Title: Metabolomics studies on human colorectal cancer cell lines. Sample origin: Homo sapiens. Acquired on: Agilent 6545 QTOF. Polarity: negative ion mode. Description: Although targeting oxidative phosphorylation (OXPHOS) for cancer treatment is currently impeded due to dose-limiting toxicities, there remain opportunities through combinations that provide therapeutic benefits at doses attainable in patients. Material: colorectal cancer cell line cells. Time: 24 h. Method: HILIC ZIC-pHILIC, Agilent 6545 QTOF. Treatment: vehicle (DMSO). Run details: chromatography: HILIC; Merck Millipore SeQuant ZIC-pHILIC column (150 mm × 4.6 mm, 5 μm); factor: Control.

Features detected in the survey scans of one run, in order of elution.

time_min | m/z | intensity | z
4.51 | 273.131 | 6.4e3 | -
4.51 | 155.071 | 4.8e3 | -
4.51 | 301.186 | 4.1e3 | -
4.51 | 347.171 | 3.4e3 | -
4.51 | 245.138 | 3.1e3 | -
4.51 | 256.157 | 2.8e3 | -
4.51 | 272.184 | 2.7e3 | -
4.51 | 245.160 | 2.6e3 | -
4.51 | 416.226 | 2.5e3 | -
4.51 | 199.060 | 2.4e3 | -
4.51 | 286.166 | 2.3e3 | -
4.52 | 289.150 | 7.5e3 | -
4.52 | 257.138 | 5.7e3 | -
4.52 | 197.171 | 5.2e3 | -
4.52 | 257.174 | 5.0e3 | -
4.52 | 215.092 | 3.4e3 | -
4.52 | 185.082 | 3.3e3 | -
4.52 | 258.135 | 3.2e3 | -
4.52 | 201.076 | 3.1e3 | -
4.52 | 247.452 | 3.1e3 | -
4.52 | 275.149 | 2.9e3 | -
4.52 | 343.174 | 2.6e3 | -
4.52 | 257.194 | 2.6e3 | -
4.52 | 375.165 | 2.5e3 | -
4.52 | 203.091 | 2.4e3 | -
4.52 | 173.134 | 2.3e3 | -
4.52 | 245.102 | 2.3e3 | -
4.52 | 386.252 | 2.2e3 | -
4.52 | 270.137 | 2.1e3 | -
4.53 | 202.109 | 8.3e3 | -
4.53 | 230.139 | 6.4e3 | -
4.53 | 344.206 | 4.1e3 | -
4.53 | 333.154 | 4.1e3 | -
4.53 | 213.076 | 3.9e3 | -
4.53 | 259.117 | 3.5e3 | -
4.53 | 217.108 | 3.5e3 | -
4.53 | 187.097 | 3.4e3 | -
4.53 | 345.154 | 3.4e3 | -
4.53 | 231.122 | 3.3e3 | -
4.53 | 329.189 | 3.0e3 | -
4.53 | 274.164 | 3.0e3 | -
4.53 | 261.132 | 3.0e3 | -
4.53 | 402.212 | 2.9e3 | -
4.53 | 227.092 | 2.9e3 | -
4.53 | 285.133 | 2.8e3 | -
4.53 | 244.120 | 2.7e3 | -
4.53 | 302.162 | 2.6e3 | -
4.53 | 329.158 | 2.6e3 | -
4.53 | 351.170 | 2.6e3 | -
4.53 | 99.009 | 2.5e3 | -
4.53 | 229.107 | 2.5e3 | -
4.53 | 314.194 | 2.4e3 | -
4.53 | 315.144 | 2.3e3 | -
4.53 | 403.197 | 2.2e3 | -
4.53 | 359.198 | 2.2e3 | -
4.53 | 260.151 | 2.1e3 | -
4.53 | 388.196 | 2.1e3 | -
4.54 | 200.129 | 8.7e3 | -
4.54 | 211.097 | 7.6e3 | -
4.54 | 227.128 | 7.3e3 | -
4.54 | 694.342 | 7.0e3 | 1
4.54 | 287.149 | 5.9e3 | -
4.54 | 495.209 | 5.1e3 | -
4.54 | 293.125 | 4.7e3 | -
4.54 | 200.145 | 4.4e3 | -
4.54 | 211.116 | 4.4e3 | -
4.54 | 202.125 | 4.2e3 | -
4.54 | 230.159 | 3.2e3 | -
4.54 | 330.192 | 3.0e3 | -
4.54 | 287.173 | 3.0e3 | -
4.54 | 283.152 | 2.4e3 | -
4.54 | 358.222 | 2.2e3 | -
4.54 | 329.118 | 2.2e3 | -
4.54 | 223.108 | 2.1e3 | -
4.54 | 348.180 | 2.1e3 | -
4.54 | 286.129 | 2.1e3 | -
4.55 | 786.399 | 2.3e3 | -
4.57 | 325.203 | 3.0e3 | -
4.57 | 94.005 | 2.8e3 | -
4.58 | 108.020 | 2.2e3 | -
4.60 | 117.910 | 2.2e3 | -
4.60 | 866.588 | 2.2e3 | -
4.62 | 544.991 | 2.9e3 | -
4.65 | 560.900 | 6.8e3 | -
4.65 | 250.976 | 2.7e3 | -
4.65 | 872.597 | 2.1e3 | -
4.66 | 746.511 | 4.7e3 | -
4.66 | 244.155 | 2.8e3 | -
4.67 | 842.559 | 4.0e3 | -
4.69 | 494.994 | 3.3e3 | -
4.69 | 762.504 | 3.1e3 | -
4.69 | 762.540 | 2.9e3 | -
4.69 | 244.178 | 2.1e3 | -
4.70 | 746.547 | 3.3e3 | -
4.72 | 766.568 | 7.2e3 | -
4.72 | 258.170 | 3.1e3 | -
4.72 | 701.530 | 2.5e3 | -
4.72 | 814.546 | 2.2e3 | -
4.74 | 315.176 | 2.1e3 | -
4.75 | 233.020 | 2.6e3 | -
4.76 | 785.541 | 3.1e3 | -
4.76 | 594.989 | 2.2e3 | -
4.78 | 227.146 | 2.7e3 | -
4.78 | 791.549 | 2.5e3 | -
4.78 | 904.551 | 2.4e3 | 1
4.78 | 144.045 | 2.2e3 | -
4.79 | 331.001 | 2.2e3 | -
4.79 | 843.565 | 2.1e3 | -
4.80 | 122.898 | 6.0e3 | -
4.80 | 544.992 | 2.3e3 | -
4.81 | 122.912 | 2.9e3 | -
4.81 | 762.525 | 2.5e3 | -
4.82 | 229.144 | 2.9e3 | -
4.82 | 189.036 | 2.4e3 | -
4.84 | 92.025 | 2.2e3 | -
4.87 | 417.096 | 9.6e3 | -
4.87 | 202.109 | 3.1e3 | -
4.89 | 832.570 | 2.1e3 | -
4.90 | 273.133 | 2.2e3 | -
4.91 | 169.098 | 3.4e3 | -
4.92 | 701.533 | 2.2e3 | -
4.93 | 444.996 | 3.0e3 | -
4.93 | 700.557 | 2.8e3 | -
4.93 | 843.554 | 2.1e3 | -
4.97 | 560.899 | 6.6e3 | -
4.97 | 874.658 | 2.6e3 | -
5.00 | 112.028 | 2.3e3 | -
5.01 | 844.599 | 2.6e3 | -
5.02 | 417.096 | 1.0e4 | -
5.04 | 394.997 | 3.4e3 | -
5.04 | 255.251 | 2.3e3 | -
5.04 | 147.028 | 2.2e3 | -
5.06 | 165.000 | 2.2e3 | -
5.07 | 297.189 | 5.0e3 | -
5.07 | 849.641 | 2.6e3 | -
5.13 | 154.037 | 2.7e3 | -
5.14 | 120.053 | 6.0e3 | -
5.14 | 842.550 | 2.7e3 | 1
5.14 | 435.106 | 2.7e3 | -
5.17 | 835.542 | 2.3e3 | -
5.18 | 112.015 | 4.2e3 | -
5.20 | 560.900 | 6.8e3 | -
5.20 | 303.145 | 2.1e3 | -
5.22 | 188.035 | 4.2e3 | -
5.22 | 188.052 | 2.2e3 | -
5.23 | 767.569 | 2.2e3 | -
5.25 | 416.112 | 2.3e3 | -
5.32 | 202.109 | 2.7e3 | -
5.36 | 200.129 | 5.8e3 | -
5.36 | 243.159 | 3.4e3 | -
5.36 | 200.145 | 3.3e3 | -
5.37 | 196.028 | 1.1e4 | -
5.40 | 196.045 | 4.9e3 | -
5.40 | 187.061 | 3.2e3 | -
5.42 | 188.939 | 2.4e3 | -
5.47 | 186.113 | 4.6e3 | -
5.47 | 173.045 | 3.0e3 | -
5.49 | 186.130 | 2.1e3 | -
5.50 | 190.071 | 3.0e3 | -
5.51 | 172.958 | 2.7e3 | -
5.52 | 190.053 | 7.1e3 | -
5.53 | 122.982 | 2.3e3 | -
5.54 | 560.900 | 5.6e3 | -
5.56 | 416.112 | 2.8e3 | -
5.56 | 198.971 | 2.1e3 | -
5.61 | 122.968 | 3.6e3 | -
5.62 | 435.106 | 5.9e3 | -
5.63 | 394.998 | 3.1e3 | -
5.67 | 60.993 | 2.7e3 | -
5.67 | 603.986 | 2.5e3 | -
5.67 | 253.019 | 2.2e3 | -
5.68 | 544.993 | 2.8e3 | -
5.69 | 247.457 | 3.9e3 | -
5.73 | 172.990 | 4.2e3 | -
5.73 | 494.994 | 3.1e3 | -
5.75 | 199.061 | 2.2e3 | -
5.76 | 95.980 | 2.3e3 | -
5.77 | 394.998 | 3.0e3 | -
5.79 | 326.030 | 2.5e3 | -
5.81 | 354.052 | 3.7e3 | -
5.81 | 164.035 | 2.4e3 | -
5.82 | 173.007 | 2.2e3 | -
5.84 | 76.981 | 2.4e3 | -
5.85 | 444.998 | 2.7e3 | -
5.87 | 252.034 | 7.3e3 | -
5.90 | 250.977 | 2.9e3 | -
5.91 | 354.074 | 2.4e3 | -
5.93 | 544.993 | 2.8e3 | -
5.94 | 357.931 | 2.1e3 | -
5.95 | 253.018 | 2.5e3 | -
5.96 | 108.997 | 2.7e3 | -
5.97 | 251.031 | 2.2e3 | -
5.97 | 347.103 | 2.1e3 | -
6.00 | 603.987 | 2.6e3 | -
6.00 | 716.518 | 2.4e3 | -
6.00 | 171.066 | 2.3e3 | -
6.02 | 233.039 | 2.2e3 | -
6.04 | 339.221 | 2.2e3 | -
6.06 | 344.041 | 2.6e3 | -
6.08 | 435.106 | 8.4e3 | 1
6.08 | 848.639 | 4.4e3 | 1
6.09 | 281.002 | 3.3e3 | -
6.09 | 331.001 | 2.3e3 | -
6.12 | 434.123 | 2.3e3 | -
6.13 | 237.143 | 2.7e3 | -
6.14 | 394.998 | 3.9e3 | -
6.15 | 494.994 | 3.8e3 | -
6.16 | 98.956 | 2.4e3 | -
6.17 | 373.083 | 3.6e3 | -
6.18 | 235.007 | 2.9e3 | -
6.20 | 344.999 | 3.4e3 | -
6.21 | 418.099 | 3.5e3 | -
6.21 | 844.587 | 2.2e3 | -
6.23 | 560.900 | 4.0e3 | -
6.24 | 416.111 | 3.4e3 | -
6.26 | 603.987 | 2.7e3 | -
6.26 | 326.031 | 2.2e3 | -
6.26 | 876.679 | 2.2e3 | -
6.28 | 120.053 | 5.9e3 | -
6.28 | 255.086 | 2.2e3 | -
6.29 | 250.976 | 2.6e3 | -
6.33 | 594.990 | 2.9e3 | -
6.37 | 251.030 | 2.2e3 | -
6.38 | 339.220 | 3.1e3 | -
6.38 | 258.940 | 2.2e3 | -
6.41 | 297.171 | 2.7e3 | -
6.41 | 728.558 | 2.5e3 | -
6.42 | 108.999 | 2.8e3 | -
6.43 | 768.551 | 2.2e3 | -
6.43 | 842.550 | 2.1e3 | -
6.44 | 240.157 | 2.3e3 | -
6.47 | 416.112 | 3.8e3 | -
6.48 | 434.123 | 2.5e3 | -
6.50 | 766.568 | 4.2e3 | -
6.50 | 498.979 | 2.6e3 | -
6.50 | 331.001 | 2.3e3 | -
6.50 | 836.539 | 2.3e3 | -
6.51 | 344.040 | 2.2e3 | -
6.51 | 834.523 | 2.2e3 | -
6.52 | 544.992 | 3.3e3 | -
6.53 | 394.998 | 4.6e3 | -
6.53 | 342.025 | 4.1e3 | -
6.56 | 767.541 | 3.2e3 | -
6.58 | 494.994 | 3.7e3 | -
6.58 | 118.016 | 2.1e3 | -
6.59 | 848.638 | 4.3e3 | -
6.60 | 436.087 | 4.8e3 | -
6.60 | 339.220 | 3.4e3 | -
6.62 | 352.097 | 7.1e3 | -
6.62 | 189.031 | 2.9e3 | -
6.62 | 746.549 | 2.3e3 | -
6.65 | 256.236 | 2.2e3 | -
6.66 | 416.112 | 4.0e3 | -
6.70 | 444.996 | 4.8e3 | -
6.70 | 998.015 | 2.3e3 | -
6.71 | 834.524 | 2.2e3 | -
6.73 | 255.232 | 1.0e4 | -
6.73 | 373.085 | 3.0e3 | -
6.74 | 416.089 | 8.9e3 | -
6.74 | 255.252 | 5.3e3 | -
6.75 | 297.173 | 3.1e3 | -
6.75 | 434.123 | 3.0e3 | -
6.75 | 262.988 | 2.4e3 | -
6.76 | 435.106 | 7.9e3 | -
6.76 | 283.283 | 6.2e3 | -
6.76 | 240.142 | 2.2e3 | -
6.77 | 135.985 | 6.2e3 | -
6.77 | 284.267 | 3.0e3 | -
6.77 | 480.970 | 2.6e3 | -
6.79 | 848.638 | 4.1e3 | -
6.80 | 603.985 | 2.9e3 | -
6.83 | 326.187 | 3.5e3 | -
6.84 | 434.099 | 5.2e3 | -
6.86 | 416.111 | 4.2e3 | -
6.86 | 293.197 | 3.8e3 | -
6.86 | 331.001 | 3.2e3 | -
6.87 | 149.995 | 2.6e3 | -
6.88 | 373.084 | 3.4e3 | -
6.88 | 250.979 | 3.4e3 | -
6.89 | 120.053 | 5.2e3 | -
6.89 | 380.976 | 4.3e3 | -
6.89 | 297.174 | 2.9e3 | -
6.89 | 380.999 | 2.3e3 | -
6.89 | 364.894 | 2.2e3 | -
6.91 | 247.457 | 5.3e3 | -
6.91 | 265.148 | 3.4e3 | -
6.91 | 108.020 | 3.3e3 | -
6.92 | 352.098 | 8.0e3 | -
6.92 | 132.923 | 3.4e3 | -
6.92 | 199.007 | 3.0e3 | -
6.94 | 544.966 | 7.5e3 | -
6.94 | 312.171 | 3.6e3 | -
6.95 | 344.978 | 9.0e3 | -
6.95 | 394.997 | 4.7e3 | -
6.95 | 245.004 | 4.7e3 | -
6.96 | 194.988 | 8.8e3 | -
6.96 | 330.980 | 6.3e3 | -
6.96 | 861.552 | 2.3e3 | -
6.96 | 183.013 | 2.2e3 | -
6.97 | 494.970 | 8.9e3 | -
6.97 | 339.221 | 4.3e3 | -
6.97 | 357.931 | 2.1e3 | -
6.99 | 180.989 | 7.8e3 | -
7.01 | 280.983 | 8.9e3 | -
7.02 | 494.994 | 4.4e3 | -
7.02 | 137.988 | 2.3e3 | -
7.03 | 444.973 | 1.0e4 | -
7.03 | 90.010 | 8.8e3 | -
7.03 | 164.984 | 7.5e3 | -
7.03 | 130.993 | 7.2e3 | -
7.03 | 94.005 | 3.5e3 | -
7.04 | 311.188 | 7.4e3 | 1
7.04 | 90.021 | 4.2e3 | -
7.04 | 430.973 | 3.0e3 | -
7.04 | 1171.978 | 2.9e3 | -
7.05 | 498.953 | 8.4e3 | -
7.05 | 325.204 | 6.8e3 | 1
7.05 | 281.002 | 4.8e3 | -
7.05 | 340.203 | 2.2e3 | -
7.06 | 111.001 | 4.0e3 | -
7.06 | 96.009 | 2.9e3 | -
7.06 | 197.958 | 2.7e3 | -
7.06 | 346.934 | 2.2e3 | -
7.06 | 373.103 | 2.2e3 | -
7.08 | 394.975 | 1.0e4 | -
7.08 | 471.966 | 6.1e3 | -
7.08 | 163.987 | 3.7e3 | -
7.08 | 141.924 | 3.6e3 | -
7.09 | 544.992 | 4.6e3 | -
7.09 | 847.645 | 3.1e3 | -
7.09 | 220.936 | 3.0e3 | -
7.09 | 644.985 | 2.8e3 | -
7.09 | 138.987 | 2.3e3 | -
7.10 | 848.639 | 4.4e3 | 1
7.10 | 498.978 | 3.7e3 | -
7.10 | 258.940 | 3.4e3 | -
7.10 | 112.999 | 2.5e3 | -
7.10 | 118.016 | 2.3e3 | -
7.11 | 339.199 | 7.9e3 | -
7.11 | 258.921 | 6.1e3 | -
7.11 | 198.971 | 4.8e3 | -
7.11 | 344.999 | 4.4e3 | -
7.11 | 302.928 | 3.2e3 | -
7.11 | 389.078 | 2.9e3 | -
7.11 | 944.940 | 2.8e3 | -
7.11 | 874.660 | 2.2e3 | -
7.11 | 329.114 | 2.1e3 | -
7.12 | 198.954 | 1.0e4 | -
7.12 | 987.012 | 7.4e3 | -
7.12 | 195.005 | 4.9e3 | -
7.12 | 112.985 | 4.8e3 | -
7.12 | 196.028 | 4.6e3 | -
7.12 | 165.000 | 4.0e3 | -
7.12 | 242.961 | 3.3e3 | -
7.12 | 144.992 | 2.9e3 | -
7.12 | 599.156 | 2.6e3 | -
7.13 | 247.455 | 5.5e3 | -
7.13 | 694.958 | 4.5e3 | -
7.13 | 331.001 | 3.6e3 | -
7.13 | 114.936 | 3.4e3 | -
7.13 | 822.582 | 2.8e3 | -
7.13 | 380.999 | 2.2e3 | -
7.13 | 1007.000 | 2.1e3 | -
7.14 | 293.196 | 3.3e3 | -
7.14 | 240.161 | 2.5e3 | -
7.15 | 239.157 | 6.6e3 | -
7.15 | 294.982 | 5.8e3 | -
7.15 | 394.998 | 4.7e3 | -
7.15 | 131.007 | 4.3e3 | -
7.15 | 295.002 | 3.1e3 | -
7.15 | 409.213 | 2.8e3 | -
7.17 | 388.968 | 1.0e4 | -
7.17 | 241.144 | 9.6e3 | -
7.17 | 244.985 | 8.3e3 | -
7.17 | 66.010 | 8.2e3 | -
7.17 | 365.164 | 8.1e3 | 1
7.17 | 115.076 | 7.9e3 | -
7.17 | 173.081 | 6.5e3 | -
7.17 | 388.991 | 5.3e3 | -
7.17 | 409.189 | 5.0e3 | -
7.17 | 241.162 | 4.9e3 | -
7.17 | 181.006 | 4.8e3 | -
7.17 | 242.175 | 4.6e3 | -
7.17 | 228.160 | 4.4e3 | -
7.17 | 375.029 | 4.4e3 | -
7.17 | 260.128 | 4.3e3 | -
7.17 | 185.081 | 4.2e3 | -
7.17 | 66.020 | 3.9e3 | -
7.17 | 300.119 | 3.7e3 | -
7.17 | 115.090 | 3.5e3 | -
7.17 | 115.040 | 3.4e3 | -
7.17 | 147.043 | 3.2e3 | -
7.17 | 138.019 | 2.9e3 | -
7.17 | 372.098 | 2.6e3 | -
7.17 | 154.087 | 2.6e3 | -
7.18 | 1030.352 | 9.6e3 | 1
7.18 | 143.021 | 9.6e3 | -
7.18 | 171.030 | 9.2e3 | -
7.18 | 371.081 | 8.5e3 | -
7.18 | 187.061 | 8.4e3 | -
